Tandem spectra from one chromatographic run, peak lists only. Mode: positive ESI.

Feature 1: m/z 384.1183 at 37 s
{136.0609, 15}
{162.0755, 13}
{188.0566, 12}
{192.0532, 20}
{193.0569, 4}
{209.1379, 3}
{213.1252, 3}
{234.0656, 15}
{235.0918, 3}
{236.0714, 4}
{240.0474, 3}
{252.0719, 100}
{253.0748, 4}
{276.1084, 3}
{321.0818, 4}

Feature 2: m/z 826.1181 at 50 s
{188.0701, 34}
{189.0729, 5}
{205.0978, 8}
{540.0034, 3}
{622.0298, 100}
{623.0350, 15}

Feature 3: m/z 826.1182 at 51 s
{188.0701, 28}
{205.0960, 6}
{622.0276, 100}
{623.0333, 13}

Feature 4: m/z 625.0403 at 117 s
{393.9713, 4}
{455.9858, 3}
{475.9942, 3}
{477.9895, 5}
{540.0060, 13}
{541.0070, 3}
{558.0169, 5}
{622.0287, 100}
{623.0313, 34}

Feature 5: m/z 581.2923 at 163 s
{102.0922, 14}
{118.0676, 3}
{120.0710, 3}
{130.0874, 3}
{185.1732, 5}
{186.1241, 3}
{187.0722, 3}
{213.1236, 3}
{221.0878, 3}
{288.1555, 3}
{290.1614, 3}
{301.1306, 3}
{318.1734, 4}
{322.1211, 3}
{327.0803, 3}
{360.1308, 4}
{393.1113, 4}
{393.1453, 3}
{441.3342, 5}
{475.1477, 3}
{483.7127, 3}
{501.3353, 100}
{502.3411, 26}
{503.3443, 6}
{581.2896, 27}

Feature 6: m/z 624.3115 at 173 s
{477.9862, 5}
{540.0058, 14}
{558.0168, 4}
{622.0286, 100}

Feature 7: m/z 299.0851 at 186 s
{130.0638, 11}
{140.0487, 4}
{155.0566, 4}
{169.0737, 9}
{172.0199, 5}
{173.0275, 10}
{187.0455, 3}
{194.0858, 3}
{200.0404, 3}
{202.0478, 4}
{202.1027, 3}
{211.1252, 16}
{213.0476, 53}
{214.0540, 37}
{221.1041, 8}
{222.1134, 12}
{223.1188, 8}
{226.0549, 9}
{227.0580, 5}
{239.0298, 4}
{240.0335, 8}
{240.0687, 7}
{241.0471, 3}
{255.0947, 100}
{256.0947, 10}
{257.0914, 6}
{299.0851, 30}

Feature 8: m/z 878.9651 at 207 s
{130.0868, 18}
{136.0748, 32}
{147.1137, 15}
{183.1508, 33}
{184.1124, 10}
{211.1433, 29}
{249.1652, 30}
{260.1954, 27}
{277.1538, 22}
{278.1575, 15}
{282.1830, 36}
{326.1711, 18}
{340.1291, 11}
{349.6811, 13}
{375.2248, 19}
{396.2258, 17}
{413.1955, 13}
{436.2144, 10}
{501.2056, 12}
{530.3331, 11}
{585.3646, 27}
{592.1304, 10}
{672.3876, 18}
{732.3695, 23}
{740.8882, 100}
{741.3947, 64}
{741.8883, 36}
{878.9675, 31}

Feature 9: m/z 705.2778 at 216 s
{114.0516, 7}
{164.0714, 6}
{181.0446, 7}
{218.1499, 8}
{252.1280, 8}
{363.1735, 7}
{421.9029, 8}
{433.1459, 6}
{443.1623, 68}
{444.1626, 20}
{454.1237, 9}
{461.1726, 100}
{462.1682, 14}
{489.1609, 7}
{498.2221, 6}
{515.2140, 12}
{553.1946, 16}
{560.2021, 24}
{560.2372, 20}
{561.1906, 8}
{561.2462, 9}
{578.2131, 52}
{579.2180, 15}
{602.0142, 8}
{625.5522, 8}
{644.0104, 7}
{677.2828, 20}
{688.2444, 6}

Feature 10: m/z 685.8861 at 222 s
{110.0686, 7}
{129.0984, 8}
{140.0852, 7}
{177.0380, 6}
{197.0624, 6}
{227.0859, 7}
{255.0500, 6}
{284.1465, 6}
{303.0733, 6}
{304.1541, 7}
{308.0461, 8}
{328.1038, 10}
{372.1251, 6}
{392.1288, 7}
{393.9659, 6}
{402.1695, 6}
{409.0478, 6}
{409.1576, 9}
{415.9720, 6}
{441.1871, 7}
{464.2192, 6}
{468.1670, 7}
{540.0127, 7}
{580.3046, 11}
{589.2399, 8}
{622.0275, 100}
{623.0354, 20}
{664.9816, 6}

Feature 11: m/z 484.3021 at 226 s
{110.0723, 14}
{111.0780, 5}
{137.0558, 5}
{140.0723, 5}
{147.0971, 4}
{156.0761, 17}
{182.0956, 11}
{183.1059, 15}
{184.1121, 5}
{188.0744, 4}
{198.0861, 5}
{213.1195, 6}
{229.1191, 4}
{231.1257, 5}
{232.0926, 5}
{254.1143, 5}
{255.2160, 5}
{341.6783, 6}
{390.4427, 6}
{397.8252, 5}
{405.2802, 5}
{432.1108, 5}
{438.2993, 20}
{439.2977, 10}
{466.2930, 10}
{468.1954, 4}
{482.2820, 15}
{484.3026, 100}

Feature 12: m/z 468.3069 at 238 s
{109.1015, 8}
{110.0723, 25}
{156.0784, 50}
{173.0693, 10}
{179.0353, 7}
{186.0916, 7}
{188.9869, 7}
{206.0226, 8}
{240.0999, 8}
{243.1632, 8}
{255.1168, 8}
{260.0639, 7}
{282.0160, 8}
{287.1350, 8}
{305.8073, 10}
{308.0981, 7}
{322.2143, 9}
{330.1016, 8}
{347.1792, 13}
{361.3195, 7}
{380.1042, 10}
{402.7074, 10}
{416.2751, 8}
{422.2960, 27}
{447.2660, 9}
{453.3287, 10}
{466.2872, 8}
{468.3095, 100}

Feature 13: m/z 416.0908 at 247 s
{130.0670, 20}
{146.0601, 14}
{155.0277, 54}
{158.0568, 9}
{169.0418, 10}
{170.0293, 11}
{173.0621, 8}
{174.0526, 31}
{181.0406, 20}
{189.0953, 7}
{197.0393, 100}
{198.0407, 13}
{202.0474, 15}
{209.0363, 20}
{215.0495, 28}
{216.0534, 9}
{259.2059, 10}
{266.0757, 45}
{280.0904, 70}
{281.0919, 8}
{308.0856, 41}
{315.0872, 9}
{326.0958, 27}
{327.1020, 8}
{328.0973, 7}
{336.0833, 12}
{337.0832, 10}
{354.0930, 15}

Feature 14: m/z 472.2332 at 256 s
{182.0967, 17}
{183.1022, 100}
{184.1036, 14}

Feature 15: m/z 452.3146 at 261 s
{93.0493, 13}
{95.0563, 7}
{110.0711, 44}
{123.0432, 6}
{137.0535, 6}
{145.0240, 5}
{156.0779, 35}
{160.0740, 7}
{161.1085, 7}
{181.0591, 7}
{191.0838, 7}
{205.1224, 9}
{213.0659, 6}
{223.0260, 7}
{231.0363, 6}
{249.0992, 6}
{256.0608, 6}
{257.2913, 6}
{277.0989, 7}
{279.2022, 5}
{299.0546, 6}
{317.1304, 6}
{334.1052, 6}
{355.0571, 6}
{406.3036, 34}
{407.3166, 7}
{450.2913, 11}
{452.3125, 100}

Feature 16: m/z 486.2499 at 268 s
{196.1124, 13}
{197.1181, 100}
{198.1221, 15}

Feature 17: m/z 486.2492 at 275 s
{196.1109, 11}
{197.1180, 100}
{198.1209, 16}

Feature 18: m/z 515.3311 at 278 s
{77.0406, 7}
{133.1018, 9}
{145.0986, 13}
{147.1198, 10}
{180.0822, 11}
{180.1048, 10}
{185.1333, 13}
{187.1465, 10}
{191.1821, 7}
{199.1428, 10}
{202.0887, 9}
{209.0523, 7}
{219.1343, 7}
{221.1508, 11}
{294.9526, 8}
{325.0490, 7}
{351.0641, 7}
{351.2466, 7}
{362.8793, 7}
{379.2705, 8}
{397.2656, 7}
{403.1036, 7}
{415.1456, 8}
{419.2976, 7}
{430.3947, 7}
{483.3013, 8}
{513.3145, 28}
{515.3323, 100}

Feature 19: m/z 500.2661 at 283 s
{196.1116, 5}
{197.1175, 40}
{198.1217, 5}
{210.1271, 9}
{211.1333, 100}
{212.1371, 14}
{500.2635, 22}

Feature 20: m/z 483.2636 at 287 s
{96.0565, 5}
{119.0861, 7}
{131.0853, 4}
{169.0765, 7}
{173.1349, 5}
{182.0924, 10}
{185.1284, 5}
{196.1081, 13}
{197.1174, 100}
{198.1181, 4}
{205.1223, 5}
{213.1214, 5}
{296.2569, 4}
{317.0698, 4}
{319.2426, 4}
{343.1841, 5}
{365.1302, 4}
{393.2049, 8}
{399.2269, 4}
{411.2234, 14}
{429.2366, 9}
{447.2430, 36}
{447.3998, 4}
{448.2502, 4}
{465.2472, 20}
{466.2538, 7}
{466.3264, 4}
{483.2642, 37}

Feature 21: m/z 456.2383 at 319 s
{182.0962, 15}
{183.1020, 100}
{184.1068, 10}

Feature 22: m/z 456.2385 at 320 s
{182.0978, 12}
{183.1028, 100}
{184.1049, 11}
{201.1650, 3}
{209.0569, 8}
{251.0680, 5}
{295.0925, 6}

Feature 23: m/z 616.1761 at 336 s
{140.0763, 1}
{156.0763, 1}
{223.1805, 1}
{225.0532, 1}
{375.2673, 1}
{449.2596, 2}
{497.3054, 1}
{498.1485, 2}
{505.2816, 2}
{524.2943, 1}
{555.1762, 2}
{557.1627, 38}
{557.2304, 2}
{558.1675, 10}
{558.2271, 2}
{559.1620, 3}
{566.3009, 1}
{614.1851, 7}
{616.1752, 100}

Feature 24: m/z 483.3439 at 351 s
{130.9960, 6}
{145.1003, 10}
{161.1364, 6}
{173.0286, 6}
{189.0585, 6}
{201.1662, 6}
{206.1564, 7}
{214.1664, 6}
{215.1755, 6}
{217.0658, 6}
{227.0184, 6}
{230.1614, 8}
{231.1379, 6}
{233.1482, 10}
{246.9948, 6}
{283.2953, 6}
{290.2129, 6}
{297.2004, 6}
{299.1281, 7}
{307.1566, 6}
{355.1924, 7}
{361.0095, 6}
{362.9875, 6}
{375.3124, 6}
{433.2746, 6}
{465.2602, 7}
{481.3349, 7}
{483.3423, 100}

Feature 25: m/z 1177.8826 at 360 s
{339.2694, 6}
{357.2786, 100}
{358.2822, 28}
{375.2902, 14}
{376.2926, 4}
{785.5897, 6}
{786.5898, 4}

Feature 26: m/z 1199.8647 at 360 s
{138.0587, 4}
{413.2664, 24}
{414.2741, 10}
{415.2812, 100}
{416.2844, 24}
{433.2914, 34}
{434.2940, 4}
{807.5769, 12}
{808.5794, 6}
{1061.3422, 3}

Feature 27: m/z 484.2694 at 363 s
{184.0717, 6}
{196.1137, 11}
{197.1172, 100}
{198.1212, 8}
{210.1270, 7}
{211.1332, 95}
{212.1383, 13}
{484.2696, 65}

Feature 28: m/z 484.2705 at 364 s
{196.1118, 19}
{197.1184, 100}
{198.1210, 18}
{210.1271, 8}
{211.1342, 83}
{212.1375, 12}
{469.2479, 7}
{484.2706, 45}

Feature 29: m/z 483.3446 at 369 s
{86.0990, 3}
{107.0902, 2}
{137.0630, 2}
{140.0691, 2}
{149.0978, 2}
{182.8790, 2}
{184.0728, 14}
{185.0753, 4}
{197.1185, 6}
{211.1391, 4}
{252.8183, 4}
{261.2261, 2}
{267.9196, 2}
{292.1414, 3}
{299.2624, 3}
{318.0106, 2}
{323.1486, 2}
{356.9968, 2}
{359.1772, 2}
{405.7645, 3}
{410.3094, 2}
{413.1999, 2}
{423.3166, 2}
{436.8986, 2}
{443.1592, 3}
{467.3107, 2}
{481.3318, 9}
{483.3439, 100}

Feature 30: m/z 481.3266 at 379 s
{86.0947, 5}
{145.0980, 6}
{150.0973, 5}
{159.1191, 7}
{179.9597, 4}
{201.1663, 5}
{204.1430, 4}
{227.0222, 5}
{249.0555, 5}
{253.1675, 5}
{256.2918, 5}
{287.0869, 4}
{299.8559, 4}
{306.0608, 5}
{317.1888, 4}
{325.3095, 4}
{348.9147, 4}
{354.0084, 6}
{359.1913, 4}
{359.8598, 5}
{364.9765, 4}
{365.1933, 4}
{392.2196, 4}
{407.3290, 5}
{411.3283, 5}
{429.3029, 4}
{463.2998, 5}
{481.3308, 100}

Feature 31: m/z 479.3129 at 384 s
{84.0820, 2}
{91.0448, 1}
{95.0843, 1}
{104.1055, 1}
{123.0833, 2}
{125.0927, 1}
{133.0354, 1}
{133.1027, 1}
{135.0780, 1}
{149.0990, 2}
{166.0555, 2}
{177.0324, 1}
{184.8868, 1}
{217.1809, 1}
{218.1665, 2}
{231.1367, 1}
{233.1469, 1}
{242.2520, 2}
{276.9247, 1}
{325.2802, 2}
{327.2694, 1}
{329.1984, 1}
{349.9748, 1}
{364.2022, 1}
{367.3370, 1}
{384.1139, 1}
{477.3190, 1}
{479.3130, 100}

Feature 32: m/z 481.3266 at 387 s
{162.9979, 5}
{172.0973, 5}
{215.1322, 5}
{218.0432, 5}
{241.0265, 5}
{245.0173, 5}
{249.1636, 5}
{271.0051, 5}
{271.1464, 5}
{283.1642, 5}
{286.8325, 4}
{288.9239, 5}
{292.7128, 5}
{303.3506, 7}
{332.7688, 7}
{340.0229, 5}
{345.8787, 7}
{353.0562, 5}
{375.4028, 7}
{390.8256, 5}
{393.0078, 5}
{412.8694, 5}
{432.3228, 5}
{460.2954, 5}
{464.1733, 4}
{478.3312, 16}
{479.3292, 13}
{481.3287, 100}

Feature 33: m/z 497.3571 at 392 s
{104.1056, 10}
{110.0716, 3}
{124.9944, 4}
{149.1308, 3}
{161.1427, 3}
{175.0365, 3}
{184.0730, 100}
{185.0733, 3}
{265.9603, 3}
{297.1153, 3}
{479.3185, 3}
{495.3425, 5}
{497.3595, 45}

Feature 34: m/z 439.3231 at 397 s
{130.9983, 16}
{133.0987, 22}
{139.8875, 10}
{140.0695, 100}
{145.1017, 15}
{147.1148, 24}
{155.0084, 10}
{158.9957, 13}
{161.0110, 12}
{161.1317, 16}
{163.1050, 13}
{173.0044, 13}
{173.1290, 13}
{175.1523, 14}
{177.0077, 13}
{185.1321, 13}
{187.0234, 14}
{187.1493, 14}
{189.0078, 16}
{189.1575, 12}
{201.1629, 14}
{203.1807, 21}
{215.1817, 13}
{217.1575, 10}
{266.2842, 27}
{319.1931, 19}
{337.2023, 18}
{381.2684, 12}

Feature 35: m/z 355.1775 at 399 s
{124.9896, 9}
{128.9826, 9}
{130.9978, 9}
{140.9840, 11}
{144.9937, 8}
{149.0119, 21}
{155.0154, 9}
{158.9940, 17}
{161.0104, 9}
{176.9846, 14}
{185.0110, 9}
{189.0073, 16}
{199.0230, 7}
{229.0671, 8}
{237.0554, 8}
{255.0729, 8}
{281.0949, 9}
{303.2130, 8}
{310.3130, 9}
{319.1941, 15}
{321.2218, 9}
{333.1535, 21}
{334.1497, 9}
{335.1644, 13}
{337.2069, 100}
{338.2063, 24}
{349.1453, 8}
{353.1797, 11}

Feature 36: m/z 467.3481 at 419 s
{98.9859, 13}
{147.1177, 11}
{151.0744, 14}
{155.0097, 14}
{159.1155, 6}
{161.1305, 10}
{163.1454, 11}
{189.1623, 10}
{191.1023, 6}
{191.1803, 7}
{201.1644, 9}
{203.1802, 6}
{205.1608, 6}
{215.1754, 6}
{219.1733, 6}
{228.1783, 6}
{233.0057, 6}
{292.9834, 6}
{293.1365, 6}
{296.1282, 6}
{326.3483, 6}
{363.1551, 6}
{365.2777, 6}
{425.7559, 7}
{450.8170, 6}
{464.3064, 9}
{465.3257, 9}
{467.3487, 100}

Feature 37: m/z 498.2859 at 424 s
{196.1136, 5}
{197.1182, 43}
{198.1202, 6}
{210.1252, 4}
{211.1336, 100}
{212.1373, 12}
{498.2862, 33}

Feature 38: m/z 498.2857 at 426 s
{196.1127, 5}
{197.1174, 47}
{198.1219, 6}
{210.1287, 11}
{211.1338, 100}
{212.1377, 17}
{498.2856, 27}

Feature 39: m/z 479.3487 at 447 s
{88.0405, 7}
{105.0708, 14}
{119.0815, 11}
{121.1008, 8}
{135.1187, 14}
{139.1160, 7}
{143.0834, 9}
{147.1196, 11}
{149.0154, 6}
{149.1344, 8}
{157.0754, 6}
{177.1623, 10}
{179.0669, 6}
{182.0811, 8}
{187.1563, 6}
{191.1444, 6}
{193.1572, 8}
{201.1619, 12}
{217.1945, 8}
{231.2111, 7}
{245.1905, 19}
{271.2094, 12}
{273.2200, 11}
{295.2393, 7}
{305.1076, 8}
{421.3469, 15}
{439.3497, 9}
{479.3515, 100}

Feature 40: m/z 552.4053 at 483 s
{114.9625, 3}
{127.9647, 3}
{128.0696, 3}
{132.0142, 3}
{162.9012, 3}
{172.0799, 3}
{174.8996, 3}
{184.0944, 4}
{201.1268, 3}
{201.1662, 3}
{218.0736, 2}
{221.1828, 2}
{221.8639, 3}
{241.9108, 3}
{245.1931, 4}
{313.1765, 2}
{327.0962, 3}
{384.0203, 2}
{411.7447, 3}
{475.3502, 3}
{489.3827, 3}
{511.2700, 3}
{524.2409, 3}
{535.3926, 3}
{536.3898, 3}
{536.4254, 3}
{550.4605, 3}
{552.4063, 100}

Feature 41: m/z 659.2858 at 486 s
{162.9091, 1}
{313.9158, 1}
{391.1696, 1}
{395.0901, 1}
{527.1939, 1}
{557.1404, 1}
{581.2447, 1}
{582.2449, 2}
{583.2458, 3}
{584.2556, 1}
{638.3116, 1}
{639.3162, 2}
{640.3083, 1}
{659.2863, 100}

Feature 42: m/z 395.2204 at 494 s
{116.9738, 13}
{131.0002, 28}
{148.9635, 19}
{150.9577, 16}
{151.0073, 15}
{153.0226, 18}
{156.9791, 23}
{158.9928, 29}
{170.9956, 26}
{172.9904, 12}
{173.0085, 13}
{174.9900, 100}
{175.9937, 13}
{176.9825, 23}
{177.0074, 23}
{181.0513, 26}
{184.9839, 15}
{187.0073, 13}
{187.0255, 13}
{189.0046, 66}
{190.9982, 29}
{191.0223, 16}
{199.0284, 28}
{203.0213, 28}
{205.0221, 13}
{213.0453, 17}
{217.0368, 21}
{349.1880, 15}

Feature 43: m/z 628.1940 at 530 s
{149.0466, 9}
{223.0642, 76}
{224.0642, 11}
{225.0451, 59}
{227.0245, 19}
{228.9633, 9}
{267.0025, 13}
{268.9516, 8}
{268.9805, 27}
{269.9706, 8}
{281.0479, 14}
{285.0118, 57}
{286.0112, 11}
{292.1617, 7}
{297.0834, 13}
{299.0593, 74}
{301.0659, 19}
{303.0231, 15}
{317.0721, 7}
{355.0664, 100}
{356.0647, 26}
{357.0692, 39}
{359.0298, 42}
{360.0356, 17}
{361.0228, 8}
{371.0980, 11}
{373.0832, 17}
{431.0900, 12}

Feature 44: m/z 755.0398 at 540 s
{111.0198, 31}
{162.9022, 25}
{175.1304, 82}
{177.1160, 29}
{190.9708, 30}
{246.8408, 30}
{273.1679, 42}
{291.2113, 32}
{313.1979, 48}
{377.7043, 25}
{390.2687, 26}
{396.3494, 31}
{406.0908, 29}
{421.7261, 25}
{447.2952, 48}
{448.2980, 49}
{459.1625, 25}
{499.9440, 27}
{505.3361, 46}
{524.6613, 32}
{529.8307, 28}
{561.3622, 43}
{563.3810, 37}
{579.6846, 29}
{621.4126, 100}
{679.4457, 34}
{720.5276, 31}
{737.5054, 28}

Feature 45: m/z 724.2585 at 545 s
{359.0487, 3}
{667.1984, 5}
{683.2327, 100}
{684.2366, 35}
{685.2294, 46}
{686.2351, 13}
{687.2047, 4}

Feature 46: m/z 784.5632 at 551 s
{87.0404, 19}
{103.0366, 19}
{135.0973, 19}
{175.1288, 72}
{233.1778, 56}
{234.1772, 20}
{240.0768, 22}
{284.8108, 44}
{313.1978, 28}
{331.2035, 40}
{370.1046, 19}
{371.2406, 21}
{389.2473, 100}
{391.2560, 20}
{395.2992, 21}
{447.2970, 72}
{450.3073, 20}
{483.3660, 19}
{486.3354, 20}
{505.3333, 56}
{506.3507, 20}
{563.3778, 51}
{621.4153, 47}
{679.4521, 64}
{680.4714, 19}
{681.4701, 25}
{737.5029, 25}
{738.5118, 24}

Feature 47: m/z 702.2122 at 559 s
{149.0482, 8}
{167.0533, 10}
{207.0540, 9}
{223.0651, 34}
{224.0623, 21}
{225.0428, 23}
{267.0027, 17}
{268.9785, 15}
{281.0533, 13}
{284.8072, 8}
{285.0109, 27}
{286.0076, 8}
{287.0041, 10}
{299.0624, 62}
{301.0645, 15}
{303.0183, 13}
{341.0154, 13}
{342.0238, 11}
{355.0706, 100}
{356.0735, 23}
{357.0676, 32}
{359.0314, 48}
{360.0257, 14}
{371.0968, 38}
{373.0873, 13}
{374.0800, 16}
{429.0864, 21}
{445.1268, 12}

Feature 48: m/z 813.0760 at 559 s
{115.0725, 51}
{117.0916, 72}
{175.1301, 36}
{180.1000, 23}
{185.1160, 24}
{186.1236, 55}
{187.0729, 21}
{233.1728, 56}
{255.1517, 25}
{291.2173, 33}
{313.2039, 38}
{314.2003, 23}
{331.2083, 56}
{358.2114, 22}
{371.2297, 30}
{387.2281, 33}
{389.2515, 69}
{447.2968, 74}
{448.2952, 33}
{505.3359, 100}
{506.3374, 40}
{545.3741, 27}
{563.3757, 47}
{621.4254, 48}
{679.4644, 50}
{737.4993, 41}
{795.5518, 43}
{797.5416, 28}

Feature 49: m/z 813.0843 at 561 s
{115.0752, 36}
{157.1396, 20}
{175.1310, 100}
{206.1989, 18}
{233.1728, 48}
{291.2171, 24}
{313.1968, 39}
{331.2082, 54}
{371.2360, 19}
{382.2455, 20}
{389.2496, 52}
{447.2903, 79}
{505.3423, 91}
{506.3386, 23}
{545.3755, 37}
{552.5322, 30}
{561.3586, 30}
{563.3809, 77}
{621.2500, 25}
{621.4156, 64}
{622.4229, 19}
{656.7051, 23}
{677.4427, 29}
{679.4586, 59}
{680.4709, 25}
{735.5048, 26}
{737.5052, 81}
{795.5535, 34}

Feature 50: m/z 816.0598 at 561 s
{115.0823, 9}
{117.0890, 5}
{118.0971, 5}
{175.1294, 6}
{176.1352, 5}
{181.9538, 4}
{286.8094, 4}
{313.1970, 10}
{331.2151, 8}
{351.2441, 4}
{373.7958, 4}
{447.2852, 7}
{448.2995, 11}
{485.6531, 4}
{505.3351, 12}
{506.3437, 8}
{524.7871, 5}
{561.7626, 5}
{563.3849, 13}
{564.3810, 5}
{621.4235, 11}
{622.4096, 5}
{679.4626, 6}
{680.4602, 5}
{737.5043, 13}
{738.5085, 6}
{795.5385, 7}
{816.0585, 100}

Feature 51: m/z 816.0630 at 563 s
{117.0911, 7}
{157.1231, 9}
{158.0401, 9}
{163.9068, 7}
{175.1265, 9}
{193.1391, 6}
{233.1676, 7}
{239.0938, 6}
{252.8337, 6}
{261.1558, 11}
{308.9517, 7}
{362.0847, 9}
{373.2890, 6}
{389.2415, 6}
{435.7700, 7}
{445.2883, 6}
{448.2996, 11}
{487.9790, 6}
{505.3345, 13}
{563.3843, 9}
{565.4019, 7}
{566.5375, 7}
{621.4260, 10}
{679.4682, 12}
{738.5183, 9}
{795.5504, 7}
{814.5491, 11}
{816.0648, 100}

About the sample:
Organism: Mus musculus
Acquired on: impact
Health: healthy
Material: caecum tissue
Extract: methanol-water (1:1)
Method: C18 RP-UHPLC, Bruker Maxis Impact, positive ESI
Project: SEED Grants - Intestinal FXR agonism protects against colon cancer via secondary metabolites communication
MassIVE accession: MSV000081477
